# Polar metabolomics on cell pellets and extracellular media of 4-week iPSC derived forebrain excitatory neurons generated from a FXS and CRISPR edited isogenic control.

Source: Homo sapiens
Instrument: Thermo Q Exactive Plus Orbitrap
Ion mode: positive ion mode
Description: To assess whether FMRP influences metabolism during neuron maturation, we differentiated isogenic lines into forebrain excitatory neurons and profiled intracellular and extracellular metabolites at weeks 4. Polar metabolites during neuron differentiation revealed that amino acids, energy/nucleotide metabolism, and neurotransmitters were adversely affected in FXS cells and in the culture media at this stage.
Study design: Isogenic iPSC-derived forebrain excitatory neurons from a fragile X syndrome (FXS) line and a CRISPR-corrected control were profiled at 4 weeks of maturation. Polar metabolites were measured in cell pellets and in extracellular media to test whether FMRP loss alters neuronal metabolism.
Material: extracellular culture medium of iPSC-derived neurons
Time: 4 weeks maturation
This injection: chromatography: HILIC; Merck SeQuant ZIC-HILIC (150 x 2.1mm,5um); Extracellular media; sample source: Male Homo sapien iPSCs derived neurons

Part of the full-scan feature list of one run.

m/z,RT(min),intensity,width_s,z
83.061,7.75,6.7e5,22,-
195.080,7.75,6.6e5,10,-
380.151,7.75,5.6e5,10,1
217.062,7.75,5.0e5,10,-
84.045,7.77,7.9e5,14,-
161.092,7.77,5.9e5,10,-
86.061,7.80,3.7e6,6,1
106.087,7.80,1.2e6,9,-
120.061,7.80,8.1e5,10,-
120.071,7.80,5.4e5,10,1
111.092,7.82,2.1e6,13,-
95.061,7.82,8.7e5,24,-
132.066,7.84,3.8e7,11,1
114.055,7.84,7.9e5,11,-
258.110,7.87,1.1e7,11,1
280.092,7.87,1.6e6,11,1
111.056,7.87,6.1e5,72,1
132.077,7.89,3.0e7,11,1
90.055,7.89,5.0e6,6,1
106.087,7.89,1.7e6,14,-
74.097,7.91,7.8e6,19,-
88.076,7.91,4.6e6,40,-
120.081,7.91,6.1e5,135,-
156.077,7.94,9.9e7,24,1
110.072,7.94,2.8e7,29,1
132.102,7.94,4.3e6,153,-
83.061,7.94,1.9e6,56,-
95.061,7.94,1.4e6,9,1
157.074,7.94,1.2e6,29,-
93.045,7.94,9.9e5,29,-
178.059,7.96,6.9e6,29,1
112.087,7.96,8.3e5,75,-
129.066,7.96,8.1e5,14,-
162.097,7.96,7.8e5,26,-
200.041,7.99,1.5e6,14,1
156.084,7.99,6.5e5,23,-
138.103,7.99,6.3e5,20,-
367.066,8.01,5.2e5,23,-
156.071,8.03,6.5e5,33,-
159.149,8.06,1.2e6,19,1
131.053,8.06,8.7e5,4,-
84.045,8.08,7.0e6,4,-
95.061,8.08,1.2e6,40,-
116.071,8.11,5.5e6,9,-
101.071,8.11,1.3e6,6,-
70.066,8.13,5.6e5,29,-
169.058,8.15,9.7e6,9,1
74.097,8.15,9.0e6,13,-
131.053,8.15,5.4e6,11,1
191.040,8.15,2.8e6,14,1
111.092,8.15,2.4e6,20,-
151.048,8.15,1.6e6,10,1
111.056,8.15,1.2e6,37,-
152.032,8.15,9.3e5,11,-
185.032,8.15,8.9e5,10,-
148.074,8.15,8.4e5,10,-
359.091,8.15,5.8e5,14,1
147.077,8.18,1.1e8,11,1
130.050,8.18,1.0e8,11,1
84.045,8.18,2.3e7,10,1
171.076,8.18,7.3e6,11,1
148.080,8.18,6.0e6,11,1
118.087,8.18,3.0e6,76,-
101.071,8.18,2.3e6,9,1
90.092,8.18,9.4e5,23,-
146.165,8.18,7.4e5,98,-
315.115,8.18,5.7e5,11,1
88.076,8.20,4.8e6,16,-
234.077,8.20,3.8e6,19,1
131.118,8.20,3.8e6,24,1
337.097,8.20,5.3e5,11,1
365.105,8.27,1.0e7,11,1
171.149,8.27,3.4e6,130,-
72.081,8.27,3.4e6,92,-
111.092,8.27,2.1e6,23,-
381.079,8.27,1.3e6,11,1
576.194,8.27,1.3e6,11,1
133.061,8.30,1.3e6,11,-
130.159,8.37,1.8e6,52,-
74.061,8.37,1.1e6,12,1
147.113,8.37,1.1e6,10,1
74.097,8.39,8.6e6,30,-
104.071,8.39,7.2e5,20,-
128.954,8.39,6.6e5,10,-
118.061,8.47,1.3e6,4,-
116.071,8.54,6.4e6,24,-
90.092,8.54,8.2e5,13,-
156.077,8.56,6.1e7,26,-
150.014,8.56,1.9e6,16,1
147.113,8.56,9.6e5,33,-
277.038,8.56,5.5e5,13,-
118.061,8.59,1.3e7,10,1
106.050,8.59,4.9e6,12,1
88.076,8.59,4.4e6,29,-
329.149,8.59,5.4e5,9,-
184.074,8.68,8.0e6,13,1
206.055,8.68,7.8e5,13,1
116.071,8.73,4.7e6,14,-
74.061,8.78,1.4e6,68,1
139.018,8.78,6.7e5,63,-
111.092,8.83,2.2e6,35,-
100.113,8.83,9.7e5,14,-
70.066,8.83,5.4e5,267,-
74.097,8.85,7.9e6,19,-
131.118,8.90,2.1e6,45,-
276.119,8.97,5.5e5,10,1
139.018,8.99,7.1e5,12,-
128.954,9.07,1.2e6,27,-
147.113,9.12,8.3e5,10,-
74.097,9.19,7.5e6,10,-
88.076,9.21,3.9e6,10,-
241.031,9.26,6.6e5,12,1
111.092,9.33,2.0e6,22,-
104.107,9.33,7.1e5,9,-
73.077,9.33,6.0e5,25,-
116.071,9.36,4.6e6,49,-
147.113,9.36,7.8e5,12,-
98.072,9.36,6.9e5,43,-
112.087,9.36,5.7e5,213,-
90.092,9.38,2.0e6,14,1
88.076,9.40,4.3e6,12,-
239.014,9.40,2.6e6,29,-
104.071,9.40,5.8e5,318,-
74.097,9.43,8.3e6,14,-
433.044,9.45,5.2e5,23,1
104.107,9.48,3.9e6,6,-
455.039,9.52,7.2e5,26,-
74.097,9.62,8.5e6,12,-
171.149,9.62,3.4e6,9,-
83.061,9.62,8.1e5,9,-
97.077,9.62,6.6e5,20,-
88.076,9.64,4.8e6,17,-
131.118,9.64,3.5e6,26,-
111.092,9.64,2.0e6,9,-
130.159,9.64,1.4e6,84,-
100.113,9.64,9.8e5,39,-
87.092,9.64,6.3e5,30,-
104.107,9.67,3.2e7,9,1
90.092,9.69,8.1e5,6,-
114.092,9.72,1.6e6,235,-
87.092,9.76,6.1e5,7,-
116.071,9.79,4.6e6,14,-
72.081,9.79,3.0e6,83,-
118.087,9.79,2.3e6,17,-
105.111,9.79,8.5e5,6,-
147.113,9.79,8.0e5,45,-
97.077,9.79,5.5e5,12,-
111.092,9.84,2.1e6,16,-
139.123,9.84,7.5e5,66,-
100.113,9.88,9.6e5,39,-
87.092,9.88,6.9e5,12,-
265.112,9.91,1.9e7,28,1
74.097,9.91,8.2e6,6,-
88.076,9.91,4.6e6,13,-
144.048,9.91,2.6e6,25,1
142.948,9.91,5.0e5,59,-
122.072,9.93,6.6e6,29,1
97.077,9.93,5.7e5,7,-
74.097,9.96,8.1e6,13,-
83.061,9.96,7.5e5,154,-
116.071,10.01,3.6e6,9,-
171.149,10.01,3.4e6,6,-
111.092,10.01,1.8e6,6,-
74.097,10.03,8.5e6,17,-
156.077,10.03,6.9e6,29,-
88.076,10.03,4.5e6,10,-
110.072,10.05,2.1e6,41,-
128.954,10.27,8.4e5,62,-
88.076,10.30,4.8e6,17,-
116.071,10.30,4.0e6,22,-
147.113,10.30,8.1e5,17,-
146.165,10.30,5.0e5,30,-
111.092,10.37,2.0e6,22,-
87.092,10.37,6.8e5,19,-
130.159,10.39,1.3e6,15,-
118.087,10.49,1.9e6,116,-
74.097,10.54,9.1e6,26,-
139.018,10.54,5.7e5,9,-
74.097,10.59,8.1e6,6,-
147.113,10.59,8.1e5,62,-
156.077,10.61,6.8e6,17,-
203.150,10.61,1.1e6,13,1
87.092,10.61,7.5e5,25,-
116.071,10.63,4.3e6,20,-
100.113,10.63,9.2e5,15,-
123.056,10.71,2.0e6,239,-
130.159,10.80,1.4e6,6,-
74.097,10.83,9.3e6,6,-
123.056,10.83,2.4e6,144,-
142.939,10.83,6.0e5,19,-
212.095,10.85,1.4e7,19,1
222.116,10.85,6.4e6,22,1
267.174,10.85,1.2e6,19,1
74.097,10.88,1.0e7,6,-
130.159,10.88,1.7e6,17,-
116.071,10.90,4.0e6,30,-
156.077,10.95,6.1e6,9,-
100.113,10.95,1.1e6,22,-
96.081,10.95,8.0e5,178,-
95.061,11.02,5.0e5,112,-
171.149,11.04,3.7e6,73,-
111.092,11.04,2.4e6,45,-
90.092,11.04,1.0e6,74,-
74.097,11.14,9.9e6,12,-
88.076,11.14,5.4e6,28,-
100.113,11.14,1.1e6,13,-
74.097,11.19,9.2e6,7,-
171.149,11.43,3.5e6,22,-
100.113,11.46,1.0e6,23,-
116.071,11.48,4.9e6,35,-
87.092,11.48,8.6e5,47,-
133.097,11.53,1.7e6,20,1
115.087,11.55,6.7e5,29,-
74.097,11.60,8.7e6,7,-
156.077,11.63,2.4e6,12,-
87.092,11.70,8.0e5,7,-
74.097,11.80,9.6e6,10,-
111.092,11.80,2.0e6,9,-
100.113,11.80,1.1e6,13,-
87.092,11.80,8.3e5,16,-
74.097,11.87,8.9e6,9,-
156.077,11.92,2.2e6,38,-
100.113,11.92,9.0e5,6,-
171.149,11.99,3.5e6,39,-
88.076,12.01,5.3e6,22,-
100.113,12.01,1.1e6,9,-
111.092,12.04,2.0e6,23,-
74.097,12.09,9.1e6,15,-
118.087,12.11,1.2e6,9,-
88.076,12.14,5.1e6,31,-
137.071,12.16,4.6e6,20,1
128.954,12.23,1.3e6,90,-
123.041,12.26,1.5e6,306,-
139.018,12.26,6.6e5,157,-
74.097,12.33,7.7e6,17,-
118.087,12.35,1.3e6,22,-
96.081,12.38,5.5e5,16,-
84.081,12.50,4.7e6,7,1
72.082,12.50,2.6e6,7,-
83.061,12.50,7.8e5,26,-
137.071,12.50,6.9e5,9,-
111.092,12.52,2.0e6,19,-
129.103,12.55,7.8e5,23,-
147.113,12.57,2.0e7,16,1
130.087,12.57,1.3e7,17,1
84.081,12.57,5.0e6,12,1
191.077,12.57,1.3e6,20,1
118.087,12.57,1.3e6,10,-
358.201,12.57,9.6e5,13,-
191.103,12.57,6.9e5,17,1
250.051,12.57,6.1e5,22,1
234.077,12.62,8.4e5,25,1
74.097,12.64,1.0e7,28,-
171.149,12.64,3.7e6,15,-
100.113,12.64,1.1e6,35,-
96.081,12.64,6.8e5,13,-
90.092,12.67,9.6e5,23,-
74.061,12.77,8.3e5,17,-
83.061,12.77,6.5e5,12,-
118.087,12.79,1.2e6,12,-
111.092,12.84,1.7e6,19,-
88.076,12.86,5.3e6,35,-
116.071,12.89,3.2e6,19,-
90.092,12.89,8.9e5,6,-
118.087,12.91,1.2e6,7,-
74.097,12.94,8.0e6,6,-
171.149,12.94,3.6e6,25,-
96.081,12.96,6.0e5,95,-
386.207,13.01,5.4e5,17,1
175.119,13.03,4.9e7,25,1
181.139,13.03,1.1e6,25,-
116.071,13.08,3.3e6,10,-
197.101,13.08,1.5e6,20,1
219.083,13.08,6.9e5,20,1
219.109,13.08,4.7e5,20,1
74.097,13.10,7.1e6,17,-
176.116,13.10,7.1e5,25,1
118.087,13.18,1.2e6,22,-
171.149,13.25,3.5e6,17,-
123.056,13.27,2.1e6,10,-
100.113,13.35,8.8e5,15,-
139.018,13.35,7.0e5,28,-
116.071,13.52,3.5e6,42,-
87.092,13.54,6.5e5,29,-
74.097,13.64,6.8e6,10,-
88.076,13.64,4.4e6,20,-
171.149,13.66,3.6e6,25,-
118.087,13.81,1.2e6,39,-
88.076,13.83,4.6e6,26,-
111.092,13.86,1.4e6,35,-
74.097,13.98,7.3e6,20,-
171.149,13.98,3.5e6,13,-
74.097,14.10,6.2e6,7,-
118.087,14.12,1.3e6,44,-
116.071,14.15,3.4e6,20,-
72.081,14.15,2.6e6,35,-
111.092,14.15,1.2e6,7,-
88.076,14.27,4.6e6,13,-
171.149,14.49,3.6e6,28,-
111.092,14.51,1.3e6,28,-
88.076,14.54,4.7e6,13,-
74.097,14.71,7.2e6,32,-
171.149,14.71,3.6e6,19,-
74.097,14.78,7.5e6,7,-
116.071,14.90,2.9e6,19,-
118.087,14.98,1.1e6,64,-
100.113,14.98,1.0e6,109,-
74.097,15.10,6.4e6,9,-
74.097,15.17,7.8e6,7,-
88.076,15.17,4.9e6,7,-
72.081,15.19,3.1e6,42,-
130.159,15.19,1.2e6,137,-
74.097,15.29,7.2e6,17,-
88.076,15.41,4.9e6,16,-
111.092,15.41,1.4e6,48,-
87.092,15.41,7.1e5,114,-
74.097,15.56,9.4e6,9,-
88.076,15.61,5.1e6,23,-
74.097,15.85,8.4e6,7,-
72.081,15.87,3.9e6,7,-
118.087,15.87,9.1e5,13,-
74.097,15.90,9.1e6,16,-
74.097,15.97,8.2e6,4,-
74.097,16.04,1.5e7,10,-
130.159,16.04,2.0e6,20,-
171.149,16.07,4.8e6,84,-
147.113,16.09,1.4e6,16,1
111.092,16.12,2.6e6,35,-
100.113,16.12,1.7e6,55,-
74.097,16.16,1.4e7,17,-
116.071,16.16,3.2e6,76,-
116.071,16.26,2.7e6,9,-
